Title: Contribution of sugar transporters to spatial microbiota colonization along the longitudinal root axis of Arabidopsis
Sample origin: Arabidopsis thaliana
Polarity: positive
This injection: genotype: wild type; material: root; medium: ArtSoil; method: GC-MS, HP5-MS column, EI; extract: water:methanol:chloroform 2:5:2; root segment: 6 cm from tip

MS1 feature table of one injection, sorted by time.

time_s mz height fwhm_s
1311 257.094 4.5e3 2
1311 130.063 4.1e3 2
1311 345.128 4.0e3 2
1311 161.056 3.8e3 2
1311 115.052 3.7e3 2
1311 241.099 3.6e3 2
1311 306.135 3.6e3 2
1311 317.134 3.6e3 2
1311 69.028 3.5e3 2
1311 291.118 3.2e3 2
1311 183.046 3.1e3 1
1311 295.109 3.1e3 1
1311 153.068 3.1e3 2
1311 391.165 2.9e3 2
1311 234.100 1.1e4 2
1311 327.018 7.8e3 16
1311 192.084 5.8e3 2
1311 143.052 5.5e3 2
1311 318.138 3.0e3 2
1311 227.172 8.6e3 2
1311 407.269 5.1e3 1
1311 405.251 3.3e3 2
1311 517.375 3.0e3 2
1312 328.027 2.8e3 1
1313 433.196 9.1e3 2
1313 230.109 6.8e3 2
1313 318.142 5.2e3 2
1313 267.003 4.6e3 2
1313 248.983 4.1e3 52
1313 147.169 4.1e3 10
1313 523.243 3.0e3 2
1313 192.088 5.0e3 2
1313 434.197 4.3e3 2
1313 265.102 3.4e3 2
1313 435.193 3.0e3 2
1315 218.096 4.6e3 2
1317 343.024 3.1e3 10
1317 265.013 4.5e3 36
1317 218.091 3.5e3 2
1318 327.018 8.0e3 5
